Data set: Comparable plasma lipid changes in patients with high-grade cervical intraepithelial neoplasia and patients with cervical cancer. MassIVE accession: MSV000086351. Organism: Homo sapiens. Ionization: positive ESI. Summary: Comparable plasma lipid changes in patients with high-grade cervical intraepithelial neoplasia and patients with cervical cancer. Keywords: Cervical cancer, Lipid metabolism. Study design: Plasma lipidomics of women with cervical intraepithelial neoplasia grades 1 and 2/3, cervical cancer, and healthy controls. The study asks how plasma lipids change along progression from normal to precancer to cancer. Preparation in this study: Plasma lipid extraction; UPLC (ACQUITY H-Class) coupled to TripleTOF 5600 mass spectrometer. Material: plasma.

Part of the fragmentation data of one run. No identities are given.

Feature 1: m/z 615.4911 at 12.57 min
- Tall [> 33 %]: 615.4876	615.4946
- Medium [8–33 %]: 472.2902	606.9540	607.4449	613.6067
- Short [≤ 8 %]: 59.0601

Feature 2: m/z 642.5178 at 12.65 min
- Tall [> 33 %]: 642.5116	642.5187
- Short [≤ 8 %]: 102.1321	389.1175	414.9910	432.8634	518.8813	538.8109	557.9839	580.9573	584.2312	598.8112	611.3192	612.3536

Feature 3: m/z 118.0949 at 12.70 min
- Tall [> 33 %]: 58.0729	86.0935	86.0961	86.1013	101.1195
- Medium [8–33 %]: 58.0675	72.0809	100.1090	101.1166	101.1251

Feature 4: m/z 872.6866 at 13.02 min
- Tall [> 33 %]: 814.6080	814.6160	814.6241	814.6321	814.6402	814.6523	814.6604	872.6806	872.6932
- Medium [8–33 %]: 814.5919	814.6765

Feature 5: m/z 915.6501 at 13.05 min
- Tall [> 33 %]: 915.6438	915.6523
- Medium [8–33 %]: 833.6542	834.6784	857.6524

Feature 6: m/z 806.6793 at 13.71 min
- Tall [> 33 %]: 806.6771	806.6851
- Medium [8–33 %]: 748.6151

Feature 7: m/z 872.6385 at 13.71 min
- Tall [> 33 %]: 872.6284	872.6410	872.6493
- Medium [8–33 %]: 814.6542	814.6785	822.6505

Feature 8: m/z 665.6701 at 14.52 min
- Tall [> 33 %]: 665.6667	665.6777
- Medium [8–33 %]: 630.5353

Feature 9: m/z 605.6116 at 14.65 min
- Tall [> 33 %]: 605.6040	605.6110
- Medium [8–33 %]: 587.6038

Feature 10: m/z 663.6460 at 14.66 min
- Tall [> 33 %]: 645.6212	645.6356	645.6427	663.6415	663.6487
- Medium [8–33 %]: 645.6068	645.6571

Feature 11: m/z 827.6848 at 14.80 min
- Tall [> 33 %]: 827.6745	827.6908
- Medium [8–33 %]: 809.6850
- Short [≤ 8 %]: 59.0622	647.6393

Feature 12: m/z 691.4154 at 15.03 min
- Tall [> 33 %]: 413.2549	413.2663	413.2721	691.4138	691.4249
- Medium [8–33 %]: 301.1308	301.1381
